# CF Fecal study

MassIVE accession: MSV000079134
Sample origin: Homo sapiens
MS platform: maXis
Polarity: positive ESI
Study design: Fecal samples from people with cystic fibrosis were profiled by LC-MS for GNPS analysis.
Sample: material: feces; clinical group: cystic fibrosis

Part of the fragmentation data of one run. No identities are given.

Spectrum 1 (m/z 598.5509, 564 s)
m/z: 111.1228 123.1179 137.1315 149.1311 182.1531 200.1642 201.1696 246.2304 247.2437 263.2367 264.2386 265.2525 266.2512 281.2476 283.2655 297.2802 298.2729 299.2603 382.3683 383.3735 456.4624 598.5519
rel. int.: 3 5 5 7 9 100 6 4 4 11 4 5 3 5 4 11 5 5 11 3 4 86

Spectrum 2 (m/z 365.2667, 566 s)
m/z: 134.9847 142.9930 143.9985 145.0067 148.9997 158.9944 159.0208 169.0094 175.0157 175.9881 186.0454 189.0341 199.0505 213.0695 225.0336 229.0310 241.1023 251.0833 253.1004 321.1681 349.1622 365.2662
rel. int.: 5 6 5 4 4 8 8 6 5 7 4 5 6 5 5 5 4 4 7 21 10 100

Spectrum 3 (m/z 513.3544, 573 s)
m/z: 95.0834 359.2792 360.2824 397.2715 398.2733 399.2809 513.3547
rel. int.: 1 1 3 14 5 2 100

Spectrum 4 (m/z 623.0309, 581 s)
m/z: 125.9914 279.2323 289.9421 293.2484 343.1596 344.1628 345.1570 346.1619 347.1512 351.9606 393.9702 413.9708 415.9734 455.9865 475.9930 477.9857 478.0512 478.9734 540.0043 558.0109 619.5154 623.0310
rel. int.: 14 10 17 12 100 33 39 13 16 17 20 12 19 14 24 20 10 10 42 10 11 43

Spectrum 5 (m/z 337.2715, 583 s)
m/z: 149.0243 335.2559 337.2687
rel. int.: 15 100 64

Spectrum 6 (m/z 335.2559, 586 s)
m/z: 317.3017 335.2562
rel. int.: 3 100

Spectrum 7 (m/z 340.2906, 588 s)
m/z: 109.0993 229.1014 292.2685 297.1652 325.1550 338.2692 338.3343 340.2899
rel. int.: 21 18 17 43 27 29 11 100

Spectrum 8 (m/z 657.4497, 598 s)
m/z: 297.1631 315.1303 317.1450 319.1454 325.1565 335.1526 343.1700 344.1714 345.1674 360.1888 361.1816 362.1818 363.1781 378.1972 380.1938 575.3976 576.4092 593.4080 594.4126 595.4103 616.4202 657.4490
rel. int.: 15 14 41 27 25 22 46 17 27 22 81 18 45 31 14 15 14 17 19 14 20 100

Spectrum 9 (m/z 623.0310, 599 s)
m/z: 289.9433 290.9308 311.9463 329.9553 331.9528 351.9603 353.9511 369.1770 373.9606 393.9694 395.9702 413.9763 415.9691 455.9848 475.9922 477.9860 540.0037 558.0162 561.2445 619.5126 621.2700 623.0325
rel. int.: 17 13 14 14 23 14 11 11 10 25 14 21 14 31 33 29 87 34 13 15 43 100

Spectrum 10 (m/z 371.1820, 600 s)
m/z: 107.0837 135.0530 159.0232 172.9981 173.0357 175.0180 177.0418 199.0549 236.0356 258.1380 271.1332 283.1067 323.1798 325.1810 351.1727 353.1729 369.1846 371.1810
rel. int.: 7 12 7 5 6 4 8 7 11 7 8 5 14 6 9 8 100 60

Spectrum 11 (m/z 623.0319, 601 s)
m/z: 311.9473 331.9532 333.9460 349.9650 351.0226 351.2858 351.9594 371.9684 373.9678 393.9706 395.9602 413.9726 455.9852 475.9948 477.9868 540.0066 558.0141 619.5167 620.5250 621.4048 621.4403 623.0348
rel. int.: 14 23 19 25 16 44 18 14 15 43 16 14 36 32 45 76 26 53 24 16 16 100

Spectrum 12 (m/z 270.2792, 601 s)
m/z: 249.2204 270.2787
rel. int.: 7 100

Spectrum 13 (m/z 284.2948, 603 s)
m/z: 284.2945
rel. int.: 100

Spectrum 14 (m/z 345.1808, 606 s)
m/z: 125.1293 148.9997 159.0230 163.0178 173.0367 175.0343 187.0493 189.0554 203.0652 216.0820 229.0977 230.0979 245.1185 299.1768 300.1841 301.1775 302.1773 327.1729 329.1700 343.1731 345.1857
rel. int.: 5 13 9 6 12 5 13 6 7 5 8 8 8 17 14 17 6 8 9 7 100

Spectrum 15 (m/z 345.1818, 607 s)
m/z: 122.9869 141.0519 145.0067 149.0250 153.0137 159.0214 161.0208 173.0373 175.0089 187.0521 189.0558 193.0514 201.0663 215.0811 229.0973 243.1164 299.1800 301.1767 327.1731 329.1720 343.1701 345.1828
rel. int.: 8 9 8 11 9 10 8 12 10 9 10 9 13 9 14 9 27 20 13 8 12 100

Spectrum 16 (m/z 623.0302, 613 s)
m/z: 165.9409 289.9456 290.9277 291.9397 309.9506 329.9559 331.9532 332.9411 345.1791 353.9480 393.9685 413.9733 415.9707 455.9877 475.9903 477.9845 540.0045 541.0087 558.0142 619.5095 620.5129 623.0298
rel. int.: 10 14 16 10 10 12 20 13 19 14 40 25 19 21 30 28 84 10 33 33 10 100

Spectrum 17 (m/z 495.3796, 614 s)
m/z: 190.9442 431.3766 475.4051 495.3798
rel. int.: 3 3 2 100

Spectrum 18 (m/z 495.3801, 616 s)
m/z: 149.1379 165.0922 207.0936 475.3967 479.3694 492.3579 493.3747 495.3812
rel. int.: 5 3 4 5 3 5 4 100

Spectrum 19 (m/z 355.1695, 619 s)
m/z: 159.0019 161.0015 163.0162 163.9876 167.9848 171.0238 173.0040 173.0388 176.9987 185.0369 191.0138 199.0533 205.0297 213.0684 229.0845 245.0572 295.1469 297.1455 335.2945 336.2959 353.3027 355.1694
rel. int.: 3 3 3 3 4 4 3 8 4 3 6 5 3 5 3 4 4 4 7 4 3 100

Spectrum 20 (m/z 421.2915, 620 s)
m/z: 225.0442 239.0303 339.1851 378.1893 421.2911
rel. int.: 7 5 9 7 100

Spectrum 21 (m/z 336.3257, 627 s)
m/z: 149.0212 336.3263
rel. int.: 4 100

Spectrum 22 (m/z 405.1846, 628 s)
m/z: 116.9742 129.0742 134.9873 148.9985 158.9852 168.9832 170.9901 171.0247 173.0008 183.0218 188.9970 190.0036 197.0366 208.0148 209.0395 211.0452 227.0115 229.0288 269.0553 285.1034 403.2818 405.1834
rel. int.: 6 8 5 6 7 6 6 7 11 8 6 11 4 5 5 4 6 4 9 5 7 100

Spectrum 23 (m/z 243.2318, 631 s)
m/z: 121.1019 243.2311
rel. int.: 5 100

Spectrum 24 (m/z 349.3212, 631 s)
m/z: 138.0768 139.0368 139.0867 149.0224 165.1043 347.2207 349.3214
rel. int.: 7 5 17 6 3 3 100

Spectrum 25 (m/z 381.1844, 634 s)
m/z: 147.1209 158.0157 161.1310 167.9843 168.9875 169.9795 176.9967 186.0388 199.0192 201.0303 203.0159 203.1792 213.0692 227.0806 231.0374 245.0597 247.0553 261.2530 273.0863 321.1545 379.3021 381.1849
rel. int.: 6 4 4 4 6 6 6 7 8 7 5 6 4 6 4 9 5 4 5 4 5 100

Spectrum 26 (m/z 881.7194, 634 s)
m/z: 409.3279 410.3325 495.3807 496.3836 497.3842
rel. int.: 35 11 100 29 6

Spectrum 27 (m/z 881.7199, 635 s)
m/z: 409.3297 410.3304 495.3816 496.3839 497.3871
rel. int.: 42 12 100 36 5

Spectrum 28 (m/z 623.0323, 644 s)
m/z: 186.9637 248.9769 269.9343 274.9330 287.9461 289.9423 309.9492 311.9497 331.9523 333.9479 351.9618 373.9628 393.9702 395.9642 413.9763 455.9864 456.9856 475.9910 477.9899 540.0041 558.0146 623.0310
rel. int.: 16 15 13 13 16 25 15 15 18 16 15 13 36 14 36 27 12 43 31 96 23 100

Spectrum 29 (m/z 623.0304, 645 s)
m/z: 206.9691 212.9143 243.9453 247.9318 269.9356 287.9480 290.9284 291.9347 331.9532 349.9671 351.9555 393.9689 395.9597 411.9865 413.9769 415.9709 455.9851 475.9927 477.9879 540.0047 558.0159 623.0319
rel. int.: 18 14 14 14 28 21 17 13 22 17 36 42 13 12 19 17 29 45 26 83 35 100

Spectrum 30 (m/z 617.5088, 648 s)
m/z: 144.0775 165.0926 199.0204 309.9489 357.2745 373.9696 393.9665 439.3705 455.9873 477.9888 494.0010 540.0044 558.0087 615.3860 615.4922 617.5090
rel. int.: 17 10 35 9 16 10 19 16 16 20 14 14 11 100 40 66
